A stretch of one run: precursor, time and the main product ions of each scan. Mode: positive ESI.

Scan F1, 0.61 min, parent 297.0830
msms = {123.0430: 8, 179.0117: 9, 191.0010: 25, 192.9785: 15, 207.0298: 26, 208.0291: 14, 209.0102: 13, 224.9894: 11, 225.0411: 22, 226.0439: 10, 242.8676: 8, 248.9890: 24, 249.9877: 11, 255.0453: 9, 265.0189: 37, 266.9990: 31, 268.0207: 10, 268.9760: 9, 281.0506: 100, 282.0525: 17, 283.0351: 41, 295.1511: 19}

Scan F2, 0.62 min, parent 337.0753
msms = {123.0828: 2, 134.8809: 2, 137.0981: 2, 163.0692: 3, 173.0605: 3, 181.0853: 9, 190.9871: 2, 224.0388: 2, 225.0444: 3, 234.9975: 2, 251.0455: 3, 272.0789: 3, 277.1729: 2, 278.9603: 2, 282.0413: 2, 282.0616: 2, 284.0492: 2, 293.0625: 4, 295.0052: 2, 302.0573: 2, 326.7997: 3, 337.0761: 100}

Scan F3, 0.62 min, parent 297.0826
msms = {123.0825: 13, 179.0020: 33, 190.9987: 22, 191.9990: 14, 203.0031: 13, 205.0187: 14, 207.0301: 36, 209.0200: 19, 223.0247: 23, 225.0400: 21, 227.0203: 12, 228.9988: 16, 248.9911: 45, 250.9876: 15, 265.0202: 62, 266.0181: 17, 266.9970: 51, 267.9987: 29, 268.9966: 14, 281.0486: 100, 282.0526: 25, 283.0321: 78}

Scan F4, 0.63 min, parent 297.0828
msms = {137.0982: 9, 179.0009: 11, 179.0772: 7, 191.0016: 21, 194.9976: 9, 205.0163: 9, 207.0314: 37, 209.0102: 17, 225.0471: 25, 237.1076: 12, 248.9896: 41, 250.9828: 10, 265.0214: 33, 266.0192: 10, 266.9995: 28, 268.0006: 10, 281.0499: 100, 282.0553: 22, 283.0322: 22, 285.0452: 6, 295.1494: 11, 295.1809: 7}

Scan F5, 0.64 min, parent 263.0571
msms = {83.0514: 18, 91.0524: 19, 134.9425: 15, 143.0237: 20, 154.9394: 14, 163.0705: 16, 164.9491: 15, 168.9804: 17, 174.9406: 14, 191.0018: 16, 207.0354: 14, 209.0172: 25, 223.0488: 14, 223.0676: 14, 224.0698: 13, 225.0443: 17, 236.1177: 22, 239.8942: 14, 242.1026: 19, 247.9771: 14, 261.1919: 21, 263.0558: 100}

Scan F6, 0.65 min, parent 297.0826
msms = {91.0584: 8, 123.1156: 6, 162.9682: 8, 191.0022: 13, 192.9805: 10, 205.0161: 16, 207.0313: 9, 209.0114: 10, 210.0131: 6, 225.0422: 19, 236.1671: 6, 248.9891: 30, 265.0206: 42, 266.0168: 7, 266.9993: 37, 279.2402: 7, 281.0538: 100, 282.0549: 29, 283.0291: 31, 285.0073: 7, 295.1157: 7, 295.1499: 17}

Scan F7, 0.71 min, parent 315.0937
msms = {108.9947: 7, 122.9996: 6, 137.0556: 6, 177.9794: 6, 189.0221: 10, 191.0020: 61, 192.0022: 12, 193.0034: 6, 207.0315: 97, 208.0358: 15, 209.0143: 20, 210.9959: 6, 223.0632: 78, 224.0652: 17, 225.0444: 100, 226.0379: 15, 227.0195: 13, 249.9941: 7, 265.0195: 8, 276.9931: 6, 281.0517: 32, 299.0637: 26}

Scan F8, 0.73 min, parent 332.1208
msms = {115.9563: 6, 119.0001: 4, 139.0732: 5, 187.9673: 5, 189.0182: 4, 191.0033: 33, 191.9983: 5, 205.1340: 5, 207.0315: 55, 208.0319: 14, 223.0649: 100, 224.0647: 18, 224.1201: 5, 225.0420: 73, 226.0459: 7, 227.0354: 7, 265.0188: 6, 281.0528: 21, 291.8948: 4, 298.0866: 4, 299.0584: 23, 300.0632: 12}

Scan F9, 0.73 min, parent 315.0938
msms = {162.9679: 7, 191.0024: 51, 191.9978: 10, 207.0040: 6, 207.0321: 100, 208.0357: 13, 209.0101: 24, 214.0347: 6, 223.0386: 10, 223.0639: 78, 224.0654: 18, 225.0447: 90, 226.0569: 7, 264.7728: 6, 265.0182: 7, 266.9990: 7, 279.2339: 6, 281.0489: 24, 283.0339: 9, 298.1305: 6, 299.0635: 66, 300.0630: 11}

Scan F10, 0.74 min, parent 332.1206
msms = {190.9995: 16, 192.0020: 5, 192.9993: 6, 207.0352: 44, 209.0130: 6, 209.0336: 5, 223.0641: 100, 224.0667: 11, 225.0421: 36, 226.0492: 6, 227.0422: 6, 266.0238: 4, 281.0515: 11, 282.0580: 7, 283.0269: 7, 297.0860: 7, 299.0619: 10, 300.0616: 6}

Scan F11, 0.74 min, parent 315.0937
msms = {133.0101: 8, 179.0054: 6, 191.0004: 43, 192.9843: 9, 199.0354: 6, 207.0333: 99, 208.0338: 29, 209.0126: 27, 223.0281: 6, 223.0668: 76, 224.0639: 23, 225.0435: 100, 226.0436: 29, 227.0254: 6, 248.9865: 8, 266.9949: 15, 281.0528: 12, 297.1141: 6, 299.0636: 30, 300.0623: 10, 301.0557: 7, 302.9899: 9}

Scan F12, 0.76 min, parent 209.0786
msms = {84.9606: 14, 85.0276: 10, 86.0964: 28, 95.0894: 17, 98.0584: 11, 121.0732: 11, 123.1150: 10, 133.0665: 11, 138.1263: 14, 149.9388: 14, 150.0939: 14, 151.0235: 10, 153.0554: 11, 154.0721: 25, 167.9950: 9, 183.1526: 32, 191.1112: 10, 191.9999: 13, 194.1152: 12, 197.0404: 17, 207.0330: 11, 209.0813: 100}

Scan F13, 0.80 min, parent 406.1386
msms = {149.0451: 25, 151.0213: 6, 167.0589: 25, 168.0583: 5, 191.0013: 15, 191.9991: 7, 207.0327: 54, 208.0333: 7, 209.0134: 6, 209.0267: 6, 223.0637: 100, 224.0687: 14, 225.0437: 39, 226.0421: 13, 268.9731: 6, 281.0526: 13, 282.0513: 6, 283.0442: 5, 297.0794: 17, 299.0644: 42, 301.0554: 7, 355.0706: 5}

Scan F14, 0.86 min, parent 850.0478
msms = {164.9590: 6, 175.9885: 8, 212.9165: 9, 225.9271: 5, 227.9254: 7, 228.9098: 8, 245.9376: 11, 269.9324: 5, 299.9232: 4, 339.9426: 4, 357.9543: 5, 563.9709: 8, 583.9705: 5, 675.9774: 19, 808.0018: 100, 809.0063: 23, 810.0166: 5}

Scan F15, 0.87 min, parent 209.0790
msms = {81.0356: 84, 84.9612: 60, 97.0668: 70, 113.9813: 67, 119.0154: 54, 133.0128: 68, 145.9548: 68, 148.9490: 21, 149.0260: 75, 149.0590: 63, 153.0917: 46, 162.0258: 65, 168.9307: 26, 187.0285: 67, 188.0104: 67, 191.1046: 58, 192.0031: 100, 192.1242: 58, 193.0006: 46, 194.9073: 39, 198.9345: 47}

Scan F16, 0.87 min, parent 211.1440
msms = {81.0689: 10, 84.9588: 21, 91.0525: 7, 97.9974: 7, 98.0577: 6, 98.9818: 7, 109.0870: 9, 114.0908: 6, 125.9865: 21, 128.9113: 6, 131.9301: 6, 139.1280: 5, 151.0502: 7, 153.0452: 7, 153.0907: 6, 155.1563: 5, 162.8911: 7, 178.7846: 7, 179.0276: 7, 187.0310: 7, 209.0870: 6, 211.1468: 100}

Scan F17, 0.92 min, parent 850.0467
msms = {212.9150: 6, 223.0173: 4, 227.9282: 12, 229.9249: 4, 236.9578: 5, 246.9221: 5, 248.9195: 6, 299.9313: 8, 319.9310: 4, 411.9386: 5, 523.9514: 4, 530.4022: 4, 563.9665: 7, 695.9739: 6, 808.0019: 100, 809.0105: 16, 850.0413: 12}

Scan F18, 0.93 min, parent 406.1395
msms = {149.0459: 29, 151.0422: 6, 167.0557: 16, 168.0602: 5, 190.9995: 9, 207.0321: 33, 208.0291: 9, 223.0640: 100, 224.0669: 10, 225.0446: 26, 227.0417: 4, 265.0175: 9, 281.0512: 11, 282.0499: 8, 297.0854: 28, 298.0863: 6, 299.0632: 24, 301.0647: 5, 355.0724: 4}

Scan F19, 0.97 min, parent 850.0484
msms = {165.9430: 4, 212.9133: 4, 227.9289: 15, 228.9109: 8, 245.9307: 4, 266.9420: 4, 431.9605: 6, 523.9454: 4, 543.9590: 6, 655.9688: 5, 675.9869: 8, 807.9990: 100, 809.0021: 13, 810.0098: 6, 850.0463: 14}

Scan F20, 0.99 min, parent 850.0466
msms = {165.9419: 6, 190.9529: 4, 227.9256: 12, 232.9199: 7, 248.9171: 5, 299.9241: 4, 451.9534: 5, 523.9628: 5, 543.9672: 10, 563.9479: 5, 655.9807: 4, 675.9816: 11, 676.9595: 4, 808.0032: 100, 809.0110: 15, 850.0439: 10}

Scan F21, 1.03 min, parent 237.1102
msms = {77.0210: 7, 91.0521: 12, 104.9010: 11, 113.0618: 10, 122.0566: 10, 145.1008: 10, 160.9914: 12, 163.1121: 9, 177.0058: 10, 178.9221: 9, 179.1070: 7, 180.0707: 12, 180.0961: 10, 183.0974: 7, 186.0300: 11, 189.9733: 11, 193.0699: 8, 193.1488: 9, 212.9821: 12, 215.0563: 11, 219.9248: 12, 237.1100: 100}

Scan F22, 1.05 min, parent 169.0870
msms = {81.0719: 31, 84.9587: 16, 93.0686: 11, 97.0074: 9, 109.0635: 33, 110.0712: 18, 123.0877: 13, 124.0787: 11, 127.0799: 10, 132.9792: 11, 134.0079: 8, 141.0903: 9, 143.9749: 11, 149.0334: 8, 150.0431: 8, 151.0242: 26, 151.0485: 20, 151.0742: 8, 153.0217: 10, 158.0234: 8, 158.0590: 16, 169.0885: 100}

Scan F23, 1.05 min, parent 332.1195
msms = {123.0742: 9, 148.9943: 9, 162.9814: 9, 187.0051: 10, 191.0005: 43, 192.1366: 9, 207.0330: 100, 208.0350: 23, 209.0113: 27, 210.0179: 9, 211.0201: 15, 211.0880: 10, 223.0649: 84, 224.0639: 28, 225.0432: 66, 226.0445: 19, 227.0369: 13, 281.0520: 44, 291.9009: 10, 297.0937: 10, 299.0618: 24, 300.0562: 13}

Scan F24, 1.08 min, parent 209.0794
msms = {84.9590: 21, 101.0217: 17, 105.0271: 17, 115.0209: 17, 119.0907: 16, 128.0461: 18, 135.0538: 21, 139.0647: 15, 141.0981: 18, 143.9964: 33, 154.0734: 18, 158.0232: 14, 165.1003: 15, 167.1310: 19, 169.0430: 24, 181.9724: 16, 183.1530: 26, 188.8962: 27, 191.0671: 29, 192.0037: 19, 206.0207: 17, 209.0767: 100}

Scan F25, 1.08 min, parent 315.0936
msms = {117.0705: 7, 178.9617: 9, 190.9994: 83, 192.0069: 10, 207.0329: 100, 208.0310: 24, 210.0156: 16, 211.0386: 7, 223.0331: 7, 223.0630: 93, 224.0655: 17, 225.0450: 73, 225.9442: 10, 226.0443: 14, 227.0407: 9, 248.9000: 7, 248.9859: 9, 281.0520: 12, 282.0512: 10, 283.0445: 13, 299.0628: 34, 301.0663: 9}

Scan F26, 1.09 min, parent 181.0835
msms = {75.0254: 6, 91.0516: 6, 97.9695: 15, 107.9517: 7, 113.9634: 16, 118.9450: 11, 123.0438: 27, 123.0810: 24, 128.9387: 5, 137.9493: 8, 139.0770: 6, 141.9571: 87, 148.9913: 6, 151.1201: 5, 158.0280: 6, 158.9687: 6, 159.9725: 14, 161.9675: 8, 162.0900: 13, 162.9470: 6, 174.9143: 6, 181.0837: 100}

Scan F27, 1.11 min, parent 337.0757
msms = {101.0596: 4, 110.0497: 3, 110.0658: 2, 147.9814: 3, 151.1531: 2, 173.9271: 2, 181.0851: 4, 187.0638: 2, 196.9886: 2, 197.0314: 3, 206.9925: 3, 208.8375: 2, 209.0730: 2, 224.0667: 2, 246.9777: 2, 255.0651: 2, 270.9561: 2, 282.0525: 3, 295.0968: 2, 297.8884: 2, 335.1519: 2, 337.0742: 100}

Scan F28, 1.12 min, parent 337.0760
msms = {117.9994: 4, 123.0791: 3, 125.1025: 3, 134.9765: 4, 149.0130: 4, 173.0085: 3, 209.0131: 3, 211.0448: 3, 212.0040: 7, 219.0725: 4, 224.0380: 4, 228.0392: 4, 235.0529: 3, 261.1813: 3, 272.9825: 3, 295.9435: 4, 299.0678: 3, 299.0905: 3, 324.9037: 4, 331.1288: 4, 331.2180: 3, 337.0757: 100}

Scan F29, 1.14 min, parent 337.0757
msms = {114.9469: 3, 123.0776: 5, 139.1103: 3, 165.1100: 3, 204.9413: 3, 225.0577: 4, 226.0697: 3, 252.9244: 2, 253.0900: 2, 269.1207: 3, 275.1152: 3, 277.0116: 4, 277.1034: 3, 280.9949: 3, 291.1537: 3, 293.0386: 3, 296.1019: 4, 297.0811: 5, 313.1085: 3, 331.1180: 8, 335.1181: 2, 337.0749: 100}

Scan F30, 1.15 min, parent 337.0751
msms = {100.1113: 3, 123.0828: 2, 139.0034: 3, 165.9658: 3, 191.0727: 2, 205.0057: 2, 209.0808: 2, 210.9221: 3, 212.0441: 2, 224.0788: 2, 226.0609: 3, 227.0575: 3, 229.0365: 3, 281.0488: 3, 283.0254: 3, 299.0626: 5, 300.0611: 2, 302.0551: 2, 332.8415: 3, 333.0595: 2, 335.2012: 2, 337.0759: 100}

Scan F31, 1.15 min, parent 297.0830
msms = {109.0998: 10, 176.9877: 11, 177.0680: 10, 186.0279: 18, 187.0345: 12, 191.0016: 61, 192.9882: 12, 194.9920: 23, 205.0155: 19, 207.0332: 31, 210.9987: 11, 223.0245: 18, 225.0469: 17, 248.9925: 23, 265.0193: 39, 266.0239: 18, 267.0050: 61, 268.0013: 29, 281.0529: 100, 282.0535: 14, 283.0314: 42, 284.0294: 13}

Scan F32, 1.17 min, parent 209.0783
msms = {77.0237: 13, 98.0606: 13, 121.0606: 9, 124.0015: 18, 124.9531: 10, 143.0018: 22, 143.9964: 12, 145.0167: 16, 146.9514: 11, 149.0810: 19, 151.1106: 11, 152.1210: 18, 162.9473: 15, 163.9664: 17, 167.0107: 9, 178.9201: 12, 178.9695: 10, 183.1453: 10, 188.9693: 13, 192.0151: 14, 193.0055: 10, 209.0807: 100}

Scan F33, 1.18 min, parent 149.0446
msms = {84.9585: 8, 87.9964: 9, 88.9822: 13, 99.0278: 12, 110.0065: 12, 115.0064: 11, 120.0632: 5, 120.0892: 7, 132.0052: 30, 133.0123: 23, 133.9781: 4, 134.0067: 6, 138.0426: 5, 149.0437: 100}

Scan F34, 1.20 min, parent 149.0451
msms = {75.0214: 14, 84.9592: 24, 88.0147: 13, 102.0534: 5, 103.0403: 16, 104.0089: 10, 108.9860: 11, 115.0062: 9, 127.9697: 16, 130.0849: 12, 132.0040: 50, 133.0150: 44, 139.0517: 14, 142.9752: 14, 146.0337: 11, 146.0588: 14, 149.0454: 100}

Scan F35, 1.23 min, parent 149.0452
msms = {80.9919: 16, 84.9593: 51, 88.0107: 16, 90.9778: 11, 91.0543: 18, 98.9642: 15, 104.0095: 12, 109.0679: 16, 114.9998: 4, 122.0212: 12, 126.9753: 9, 129.9536: 9, 130.0072: 11, 130.9647: 10, 132.0032: 100, 133.0165: 11, 149.0469: 58}

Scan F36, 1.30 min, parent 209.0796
msms = {114.9533: 10, 115.0739: 14, 117.0846: 15, 120.9890: 6, 121.0615: 15, 137.0773: 6, 144.0035: 11, 148.9922: 14, 151.0357: 8, 153.9851: 11, 154.0708: 8, 158.0136: 15, 175.0378: 11, 191.0866: 7, 191.1228: 9, 193.0798: 10, 197.0255: 9, 209.0810: 100}

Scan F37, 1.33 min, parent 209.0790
msms = {84.0808: 18, 84.9573: 16, 86.0936: 16, 105.0705: 22, 107.0543: 11, 107.0865: 19, 131.0876: 16, 133.9841: 15, 137.9623: 13, 146.9404: 27, 151.0242: 19, 154.0717: 13, 162.0064: 16, 165.1283: 11, 166.0991: 23, 166.9552: 18, 171.0875: 20, 184.9888: 22, 191.0689: 15, 195.0598: 17, 195.9937: 24, 209.0753: 100}

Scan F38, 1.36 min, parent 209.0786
msms = {84.9586: 28, 86.0944: 29, 86.9747: 22, 99.0795: 34, 99.9765: 31, 105.0666: 20, 125.9831: 21, 135.0799: 18, 137.0556: 24, 140.9593: 29, 141.0736: 28, 144.0047: 29, 149.9956: 27, 162.0383: 29, 167.1074: 23, 169.9119: 24, 183.1609: 24, 191.0706: 100, 197.9755: 28, 198.9884: 16, 209.0787: 89}

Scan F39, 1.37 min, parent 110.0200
msms = {77.9984: 100, 79.0158: 11, 82.0146: 6, 82.9956: 28, 83.0487: 6, 86.0079: 9, 87.0042: 83, 88.0049: 7, 88.0189: 6, 90.0095: 16, 90.9032: 5, 96.0095: 25, 96.9998: 7, 97.0313: 11, 99.0073: 5, 99.9465: 6}

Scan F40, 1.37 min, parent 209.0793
msms = {81.0693: 13, 85.0286: 12, 93.0691: 12, 111.0845: 17, 123.0386: 11, 123.1159: 13, 127.0024: 12, 138.1297: 16, 149.1004: 17, 153.0906: 19, 155.1400: 14, 156.9744: 12, 163.1215: 14, 166.9592: 8, 167.0086: 13, 167.0976: 9, 171.0540: 14, 186.9911: 13, 191.0732: 13, 194.1085: 8, 209.0766: 100}

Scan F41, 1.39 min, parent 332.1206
msms = {188.0142: 8, 191.0007: 23, 193.0422: 6, 195.0327: 9, 207.0326: 36, 208.0346: 37, 219.2065: 7, 223.0329: 7, 223.0636: 100, 224.0626: 23, 225.0435: 60, 226.0457: 14, 260.9097: 7, 265.0345: 9, 266.0189: 11, 267.0009: 11, 271.1164: 7, 281.0498: 14, 283.0264: 7, 296.9721: 9, 299.0600: 31, 300.0670: 12}

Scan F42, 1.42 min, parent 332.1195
msms = {149.0979: 8, 191.0022: 23, 192.0049: 6, 207.0331: 70, 208.0328: 10, 210.0096: 7, 223.0640: 100, 224.0701: 7, 225.0478: 25, 226.0441: 11, 227.0378: 10, 248.9887: 15, 250.9214: 6, 251.0414: 8, 266.0113: 7, 266.9972: 7, 270.0220: 6, 281.0510: 31, 285.0377: 7, 287.1271: 7, 297.0277: 9, 299.0636: 26}

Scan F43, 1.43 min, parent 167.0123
msms = {84.9598: 100, 99.0771: 7, 109.0667: 9, 113.0248: 7, 115.0021: 5, 123.0940: 6, 123.1152: 6, 125.9871: 30, 126.0771: 7, 133.0146: 20, 139.0074: 4, 139.1136: 7, 143.9958: 17, 146.1571: 5, 149.0455: 41, 149.0729: 5, 151.0430: 4, 162.0048: 6}

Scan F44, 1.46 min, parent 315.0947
msms = {81.0336: 8, 105.0331: 8, 150.0133: 8, 170.0086: 10, 174.8642: 8, 179.9684: 10, 191.0001: 40, 207.0324: 68, 208.0358: 17, 209.0147: 22, 210.0135: 11, 211.0631: 8, 223.0658: 96, 224.0632: 15, 225.0447: 100, 229.8536: 8, 265.0275: 12, 273.0270: 10, 281.0528: 24, 282.0490: 11, 283.0284: 14, 299.0582: 21}

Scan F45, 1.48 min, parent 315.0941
msms = {133.0139: 10, 141.0449: 11, 183.0477: 12, 190.9995: 18, 192.0022: 12, 199.0968: 9, 206.0188: 10, 207.0330: 42, 208.0271: 10, 209.0243: 16, 212.0866: 9, 223.0648: 100, 224.0247: 9, 224.0604: 25, 225.0461: 69, 226.0410: 17, 248.9865: 17, 255.1291: 10, 281.0536: 18, 299.0609: 27, 300.0359: 10, 300.0667: 16}

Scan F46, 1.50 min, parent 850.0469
msms = {167.9309: 4, 175.9889: 9, 212.9166: 5, 226.9192: 5, 227.9272: 16, 228.9097: 9, 245.9396: 12, 248.9204: 11, 257.9453: 4, 320.9298: 5, 400.8935: 4, 431.9447: 7, 471.9552: 6, 543.9642: 8, 563.9639: 6, 583.9692: 7, 635.9667: 5, 655.9910: 5, 675.9761: 13, 807.9973: 100, 809.0038: 17, 850.0507: 18}

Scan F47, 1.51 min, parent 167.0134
msms = {81.0668: 5, 84.0795: 5, 84.9593: 100, 108.0356: 6, 109.0674: 5, 110.0833: 4, 116.9635: 10, 125.9893: 24, 129.0283: 4, 130.0650: 7, 133.0139: 11, 137.0847: 5, 141.0904: 12, 143.0042: 6, 143.0464: 4, 143.9985: 22, 146.9721: 4, 147.9675: 5, 149.0491: 10, 150.0451: 5, 151.0066: 5, 151.0253: 5}

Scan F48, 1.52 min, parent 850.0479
msms = {164.9610: 5, 227.9248: 6, 228.9100: 4, 245.9389: 5, 675.9761: 8, 808.0009: 100, 808.9982: 14, 810.0061: 4, 850.0564: 17}

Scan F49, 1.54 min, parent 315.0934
msms = {88.9681: 9, 96.9963: 7, 149.0593: 9, 188.0279: 8, 191.0015: 89, 192.0053: 9, 207.0329: 82, 208.0353: 14, 209.0193: 36, 223.0639: 100, 224.0613: 46, 225.0472: 51, 226.0485: 20, 229.0156: 8, 248.9892: 8, 264.9977: 9, 266.9935: 9, 281.0473: 20, 283.0246: 13, 299.0594: 23, 300.0706: 10, 301.0599: 8}

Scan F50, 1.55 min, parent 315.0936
msms = {111.0437: 10, 151.0046: 10, 162.9690: 12, 187.0252: 9, 191.0018: 32, 192.0038: 21, 192.9957: 13, 195.1353: 11, 207.0334: 71, 208.0302: 11, 209.0128: 18, 223.0615: 76, 225.0442: 100, 226.0457: 14, 242.9767: 11, 253.0985: 11, 265.0206: 16, 266.0133: 10, 266.9117: 14, 281.0528: 20, 284.0487: 15, 299.0633: 80}

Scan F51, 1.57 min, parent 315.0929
msms = {81.0680: 12, 136.9343: 12, 160.0382: 12, 180.9814: 18, 191.0031: 28, 206.0308: 11, 207.0296: 68, 208.0336: 15, 209.0121: 27, 223.0611: 95, 224.0659: 14, 224.9531: 14, 225.0450: 100, 226.0435: 16, 235.0734: 12, 248.9923: 12, 251.0388: 12, 265.0188: 23, 281.0497: 12, 285.1181: 20, 293.0259: 13, 299.0625: 23}

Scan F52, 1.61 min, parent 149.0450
msms = {79.0117: 16, 91.0517: 14, 92.0482: 11, 98.0219: 24, 108.0336: 11, 114.9982: 5, 117.9575: 12, 126.0122: 8, 126.0447: 31, 127.0142: 19, 131.0492: 14, 132.0020: 49, 133.0141: 69, 134.0104: 16, 137.0287: 12, 139.9820: 12, 149.0445: 100}

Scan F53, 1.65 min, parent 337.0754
msms = {84.9597: 5, 109.0624: 5, 109.1009: 10, 112.9936: 5, 136.8827: 7, 139.0069: 6, 153.0798: 6, 156.9796: 8, 193.9994: 5, 195.0299: 10, 223.0908: 5, 224.0476: 7, 236.8702: 5, 265.0152: 13, 279.1594: 7, 279.2328: 9, 292.9083: 5, 302.0631: 8, 313.1050: 10, 335.1458: 8, 335.2170: 8, 337.0759: 100}

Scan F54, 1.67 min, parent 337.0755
msms = {84.9592: 7, 113.0595: 8, 115.0399: 8, 132.9882: 8, 163.9709: 8, 169.0500: 7, 193.0918: 9, 211.0275: 6, 232.8295: 8, 270.8680: 5, 270.9230: 6, 277.1413: 9, 282.9212: 5, 283.0246: 6, 295.0992: 8, 296.1023: 6, 309.0621: 6, 311.9906: 7, 331.1165: 5, 331.2123: 5, 335.1747: 8, 337.0782: 100}

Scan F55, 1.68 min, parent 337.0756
msms = {84.9489: 7, 140.0631: 4, 173.8848: 5, 176.9376: 7, 209.0239: 6, 210.9899: 8, 225.0626: 4, 228.0491: 6, 231.0851: 5, 253.0898: 6, 255.0931: 7, 267.0988: 5, 276.0691: 6, 277.1025: 9, 299.0572: 4, 300.0770: 4, 303.1222: 5, 313.1544: 6, 316.0713: 6, 318.1647: 3, 321.1759: 4, 337.0758: 100}

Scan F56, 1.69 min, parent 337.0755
msms = {80.0207: 4, 83.0228: 4, 83.0503: 4, 99.0430: 4, 174.0086: 4, 195.0659: 6, 209.0318: 6, 211.0422: 3, 214.9015: 4, 225.0624: 5, 230.8815: 3, 235.1449: 5, 236.8804: 4, 240.0548: 6, 246.9145: 3, 258.8692: 6, 260.9694: 5, 266.0134: 4, 277.1426: 4, 313.0971: 3, 317.0513: 4, 337.0765: 100}

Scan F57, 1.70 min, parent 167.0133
msms = {82.0650: 6, 84.9590: 100, 85.9633: 5, 86.9654: 4, 86.9929: 6, 102.9744: 5, 107.0806: 7, 109.0635: 8, 111.0441: 5, 123.0831: 5, 125.0206: 6, 125.9850: 6, 127.0756: 7, 138.9528: 5, 143.9982: 13, 149.0444: 16, 150.0452: 8, 150.1100: 6, 151.0278: 10}

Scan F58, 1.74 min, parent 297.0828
msms = {116.9156: 14, 175.0675: 14, 177.9585: 11, 191.0006: 26, 192.0037: 13, 192.8658: 12, 192.9899: 13, 201.8119: 11, 205.0135: 19, 207.0311: 38, 209.0121: 23, 210.0142: 13, 210.9930: 12, 248.9902: 38, 249.9910: 13, 265.0201: 48, 266.0125: 10, 266.9959: 24, 281.0513: 100, 282.0641: 10, 283.0252: 51, 295.1526: 16}

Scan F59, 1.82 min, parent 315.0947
msms = {111.0420: 8, 149.0599: 16, 155.8906: 12, 183.0633: 8, 189.0190: 9, 191.0004: 45, 193.0018: 11, 207.0300: 28, 208.0334: 9, 209.0103: 16, 211.0110: 8, 223.0650: 56, 225.0453: 100, 226.0435: 16, 227.0157: 9, 255.2289: 12, 265.0197: 22, 277.0033: 9, 280.9628: 9, 283.0468: 9, 283.9655: 8, 299.0616: 36}

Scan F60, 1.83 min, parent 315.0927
msms = {133.1033: 6, 149.0555: 6, 190.8925: 7, 191.0033: 15, 207.0333: 41, 208.0278: 11, 209.0093: 8, 218.9168: 6, 223.0639: 100, 224.0663: 16, 225.0437: 44, 227.0566: 10, 228.0447: 7, 229.0375: 6, 246.8309: 6, 253.1985: 6, 261.2416: 7, 265.0197: 20, 268.9073: 6, 281.0500: 11, 281.8833: 7, 299.0625: 15}

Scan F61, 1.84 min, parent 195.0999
msms = {83.9271: 27, 93.0361: 34, 98.0677: 34, 107.0511: 27, 121.1044: 36, 123.0418: 100, 123.0825: 27, 124.1109: 56, 135.0255: 35, 135.0413: 92, 137.0565: 34, 139.0745: 34, 154.0168: 20, 156.0023: 30, 172.9907: 26, 173.0279: 42, 173.0835: 42, 174.0937: 43, 179.0997: 38, 182.1349: 41, 186.0311: 46}

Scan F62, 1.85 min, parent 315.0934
msms = {130.8879: 10, 136.1198: 15, 137.0918: 12, 155.0705: 10, 162.9705: 10, 187.0294: 11, 191.0025: 31, 201.0492: 14, 207.0358: 69, 209.0129: 30, 209.0424: 10, 223.0644: 100, 224.0651: 18, 225.0417: 97, 243.0499: 10, 265.0200: 17, 277.0994: 10, 281.0506: 17, 291.8517: 10, 299.0609: 29, 300.0614: 10, 301.0653: 12}

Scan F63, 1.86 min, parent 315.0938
msms = {111.9799: 19, 151.0255: 18, 175.9899: 18, 191.0018: 48, 192.0045: 35, 205.0012: 24, 207.0296: 100, 208.0366: 31, 209.0118: 55, 209.9858: 19, 223.0625: 80, 224.0643: 24, 225.0459: 90, 225.9933: 18, 233.0647: 18, 257.0802: 20, 265.0210: 27, 268.0035: 18, 280.2352: 21, 285.1258: 22, 295.0978: 20, 299.0649: 26}

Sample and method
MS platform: maXis
Study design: Thirty isolates of Eggerthella lenta and a few related species were grown for 72 h in ISP2 medium with 1% arginine under anaerobic conditions. Each isolate was analysed in triplicate by untargeted LC-MS, with blanks included. The design compares metabolite profiles across strains.
Sample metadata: method: maXis; run type: blank
Project: UCSF E lenta cultures of 30 isolates
Keywords: culture
